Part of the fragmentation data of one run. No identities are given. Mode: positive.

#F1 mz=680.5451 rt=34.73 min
255.2379 28
271.2134 29
284.2505 27
341.3342 38
353.2295 41
370.3945 30
385.3599 27
429.0869 69
551.3432 28
662.4371 26
663.4446 27
664.4818 32
667.5208 30
678.5659 100

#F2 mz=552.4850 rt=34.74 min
102.1207 2
285.2775 8
298.3438 14
299.3504 5
341.3416 5
343.3207 12
371.2279 3
533.4639 2
535.4554 6
536.4499 3
550.6264 100

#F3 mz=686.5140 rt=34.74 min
101.0562 100
117.0856 15
269.2055 18
291.2128 17
306.7327 13
309.1945 24
324.2235 15
333.2157 13
335.7718 14
353.2397 14
472.3002 17
667.5358 14
683.5432 21
684.5479 49

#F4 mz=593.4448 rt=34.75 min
89.0575 27
133.0872 78
287.1634 24
299.2957 100
327.1967 25
343.3190 31
353.1981 28
377.2144 36
399.2541 41
415.3416 26
547.3301 27
569.3149 25
579.4868 98
591.5324 31

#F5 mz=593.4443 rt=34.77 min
133.0826 50
265.1630 34
293.1974 34
309.1924 38
310.3151 34
333.1855 31
341.3376 100
377.1906 36
385.3642 55
405.3499 35
429.4106 46
503.2995 32
579.4619 66
591.3809 37

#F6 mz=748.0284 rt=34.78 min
117.0891 84
283.2964 26
341.3373 100
342.3372 32
369.3757 53
371.2277 55
389.2789 25
399.3860 36
400.3882 26
465.3440 26
573.4828 24
735.6384 36
737.4882 27
745.5505 86

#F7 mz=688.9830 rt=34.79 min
101.0573 100
265.1782 10
277.7118 8
283.2568 9
292.7162 9
302.2071 12
321.7423 8
324.2166 16
333.2387 8
530.3431 9
671.4696 12
677.4421 8
685.5401 8
686.4934 22

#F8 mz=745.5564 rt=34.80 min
291.2166 39
299.7247 12
302.1814 13
329.3006 24
341.3412 22
349.2657 26
399.4099 14
407.3022 21
408.2940 16
426.3278 20
728.5424 14
742.5871 36
743.6069 58
745.5674 100

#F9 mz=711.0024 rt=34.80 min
101.0558 100
102.0629 23
284.7176 12
287.2063 17
294.2229 16
311.2924 14
328.7531 24
341.3324 13
349.2537 12
353.2402 16
369.3678 15
372.7616 12
694.5590 11
708.5301 13

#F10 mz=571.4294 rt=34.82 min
283.1765 29
287.2383 29
297.3134 28
314.2491 31
353.2181 47
371.2255 46
385.3544 41
397.2456 38
400.0412 25
437.2249 32
441.2838 31
551.4521 31
553.4289 30
571.4353 100

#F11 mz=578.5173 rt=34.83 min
117.0864 26
283.2814 50
311.3311 93
326.3785 26
341.3405 55
342.3416 48
369.3698 100
533.4756 34
561.4946 60
562.5117 55
575.4058 50
576.3828 66
576.5436 29
576.8786 27

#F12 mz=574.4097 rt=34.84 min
133.0889 58
265.1611 97
309.1757 71
311.3413 77
336.2880 59
341.3543 91
342.3452 56
399.2991 65
421.2322 90
439.3273 67
469.3553 59
507.2693 54
571.4152 100
572.4738 55

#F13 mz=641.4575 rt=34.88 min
117.0893 2
248.1817 2
273.1802 2
341.3396 4
415.2521 3
459.2764 3
507.2769 2
623.4875 5
624.5270 2
625.5121 3
638.5160 5
638.6595 3
639.5058 12
641.4620 100

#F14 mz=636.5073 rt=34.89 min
133.0970 5
269.2504 5
283.2670 6
297.1118 5
301.2972 5
413.3750 7
437.3103 5
487.8189 6
538.6105 5
623.4973 8
633.4539 10
634.4705 42
634.7307 5
636.5060 100

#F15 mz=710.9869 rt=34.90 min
101.0573 100
265.1763 37
273.1888 35
294.2094 28
308.2424 24
309.2142 35
309.7280 35
328.7597 29
361.2139 21
382.2751 25
384.8163 28
389.2691 27
437.3394 21
708.5491 29

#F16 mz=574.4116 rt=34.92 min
89.0587 47
133.0823 39
289.1650 30
311.3474 33
341.3453 100
369.3853 30
465.2724 41
481.2645 40
561.4873 39
569.3123 31
570.3395 36
571.3826 45
572.5188 36
574.4036 57

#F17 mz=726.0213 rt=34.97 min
117.0927 66
272.1768 40
273.1830 42
291.2240 38
341.3360 100
342.3356 22
349.2650 58
407.2931 33
429.2802 20
445.2795 41
523.3717 26
707.6082 48
724.0007 20
724.4348 22

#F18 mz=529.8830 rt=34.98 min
104.9998 94
133.0784 82
314.3045 50
341.3528 53
377.2101 54
385.3632 61
402.3362 51
403.3344 49
481.2488 66
508.8102 58
512.3983 64
525.2816 100
527.4230 75
527.4952 77

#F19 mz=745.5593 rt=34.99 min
101.0583 33
117.0914 100
273.1870 75
283.2970 46
291.2156 62
330.3137 32
341.3419 45
371.2405 32
465.3323 45
487.3223 33
547.3322 34
727.5811 32
742.6115 69
743.5955 97

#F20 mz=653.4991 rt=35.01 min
269.2816 2
299.2973 1
309.2906 1
310.2871 3
317.2142 1
325.3127 3
327.3316 2
377.2079 1
445.4692 2
639.5137 2
640.5146 2
650.9638 2
651.5309 4
653.4927 100

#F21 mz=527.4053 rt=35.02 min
98.9793 22
265.1719 20
274.2514 20
283.1694 45
289.2652 20
327.1927 100
349.1793 18
377.2097 43
420.2774 19
465.3625 28
524.5646 32
525.2985 57
525.5065 22
527.4043 41

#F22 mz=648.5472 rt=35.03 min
97.0928 10
227.1937 10
255.2323 88
256.2401 13
283.2668 14
284.2817 8
311.2991 26
325.3087 12
382.3263 11
397.2523 8
409.4515 9
645.4843 46
646.5042 45
648.5375 100

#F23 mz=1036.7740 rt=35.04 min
89.0507 3
111.1185 3
131.0700 7
133.1034 3
177.1376 2
300.0959 3
454.3284 2
640.3968 3
941.0788 3
943.3262 2
1019.7502 6
1020.7669 5
1022.1008 2
1036.7695 100

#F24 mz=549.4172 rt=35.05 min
108.0907 9
127.1396 13
133.0851 20
283.1667 16
298.3412 100
299.3412 28
343.3181 25
371.2543 8
378.2254 14
411.3737 12
525.2835 13
535.4677 18
546.4871 12
547.3468 14

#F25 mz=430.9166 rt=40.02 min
158.9649 100
294.9464 7
311.3148 3
326.3084 2
329.1733 5
331.2723 3
389.2905 3
397.3324 3
429.3249 16

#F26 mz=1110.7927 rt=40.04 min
158.9646 14
294.9348 4
430.9124 100
431.9195 5
471.9401 2
566.8875 31
567.8893 3
702.8636 23
703.8730 2
838.8339 46
839.8417 6
974.8098 5

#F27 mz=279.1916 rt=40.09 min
96.0353 2
121.0456 3
149.0220 1
220.7805 2
277.1801 10
279.1943 100

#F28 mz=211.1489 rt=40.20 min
93.0391 9
95.0550 15
97.0380 12
98.0582 16
99.0616 16
112.0327 14
114.0940 9
115.0518 100
138.1276 8
140.0457 9
142.1108 10
168.0695 12
169.0758 9
211.1509 17

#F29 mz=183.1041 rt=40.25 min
91.0504 59
93.0687 16
95.0560 13
97.0239 30
107.0467 24
108.0489 25
109.1011 100
111.0408 13
113.0545 58
115.0430 32
119.0774 14
121.0641 43
132.0929 16
183.1028 46

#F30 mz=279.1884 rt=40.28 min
91.0487 6
99.0726 3
105.0626 5
120.9008 4
121.0319 13
149.0150 9
220.1073 1
254.2570 2
276.8490 1
277.1805 14
279.1900 100

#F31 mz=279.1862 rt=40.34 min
100.0815 14
107.0445 12
114.0808 7
121.0309 100
122.9463 5
148.9345 2
149.0200 77
150.0257 10
261.1425 12
277.1858 14

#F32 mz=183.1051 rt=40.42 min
91.0502 79
95.0399 25
97.0259 38
99.0421 17
103.0751 25
105.0238 16
107.0508 37
109.0962 43
113.0569 60
125.0574 19
127.0331 26
137.0876 19
139.1017 22
183.1050 100

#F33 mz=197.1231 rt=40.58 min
91.0491 51
95.0827 23
97.0245 48
98.0583 30
103.0593 32
105.0684 40
107.0508 100
108.0548 21
109.0880 31
111.0463 19
115.0560 27
123.0860 22
168.0759 18
197.1256 53

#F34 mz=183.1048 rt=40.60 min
91.0521 44
93.0689 44
95.0445 65
96.0820 22
97.0269 56
103.0558 23
105.0808 22
107.0542 55
108.0627 22
109.1031 88
113.0586 100
123.0536 23
124.0474 28
153.0540 33

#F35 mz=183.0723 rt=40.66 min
91.0470 22
95.0431 32
97.0246 27
98.0311 17
99.0384 18
101.0585 12
107.0556 26
109.0987 100
111.0493 13
112.0463 11
113.0822 13
123.0933 12
125.0630 15
137.0945 25

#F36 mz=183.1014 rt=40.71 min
91.0585 21
93.0602 18
102.0477 21
103.0521 56
104.0684 24
106.0635 27
107.0457 72
109.0966 100
110.1033 27
111.0476 19
113.9450 18
119.1005 25
121.0689 19
183.0988 64

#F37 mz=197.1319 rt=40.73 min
91.0478 88
95.0802 28
97.0284 43
99.0379 36
103.0493 32
105.0687 91
108.0528 64
109.0637 64
111.0668 35
113.0535 37
115.0458 40
121.0611 60
123.1150 100
127.0657 28

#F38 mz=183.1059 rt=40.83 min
95.0750 39
97.0211 44
103.0483 52
107.0454 74
108.0759 29
109.0960 100
110.1010 35
111.0454 57
113.0634 59
115.0543 30
121.0648 35
123.0752 34
141.0740 24
154.0610 40

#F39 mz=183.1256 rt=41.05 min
91.0516 37
95.0517 18
97.0255 20
99.0371 13
105.0679 16
107.0450 13
108.0562 17
109.1026 100
111.0488 19
113.0566 57
121.0621 19
122.0696 13
125.0622 14
140.0865 13

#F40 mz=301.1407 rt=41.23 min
91.0410 21
106.0825 73
125.9398 33
135.1147 65
144.9515 21
261.1461 58
265.2019 58
267.2143 69
268.9270 23
277.1141 100
281.9928 38
286.0255 15
290.0530 83

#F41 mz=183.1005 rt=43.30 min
97.0266 27
103.0447 27
104.0546 28
105.0184 34
105.0730 37
107.0376 35
107.1149 25
109.0998 100
110.1003 29
111.0427 35
113.0566 43
113.9554 43
115.0478 33
168.0688 31

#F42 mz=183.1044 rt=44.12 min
91.0460 100
105.0720 50
107.0518 60
109.1160 84
110.0300 45
111.0403 46
113.0526 51
120.0875 57
125.0620 93
126.0474 56
129.0698 40
135.0361 46
136.0488 50
141.0498 46

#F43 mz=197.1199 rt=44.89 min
91.0463 30
97.0225 36
98.0635 57
103.0477 39
104.0191 23
105.0651 44
107.0508 77
109.0584 79
115.0419 43
123.0819 35
167.0749 21
168.0739 43
169.1459 21
197.1205 100

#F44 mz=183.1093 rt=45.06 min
91.0504 47
97.0271 36
97.9695 30
99.0419 33
100.0683 39
107.0624 32
109.0942 100
113.0621 32
119.0493 40
124.1146 39
131.9839 31
138.1185 30
140.0822 31
164.1147 31

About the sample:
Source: Bacteria (unidentified marine isolate)
Acquired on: micrOTOF-Q II
Sample: insecticidal activity class: C; method: C18 reverse phase, ESI positive, micrOTOF-Q II; medium: A1 liquid medium; material: bacterial culture extract; extract: ethyl acetate
Data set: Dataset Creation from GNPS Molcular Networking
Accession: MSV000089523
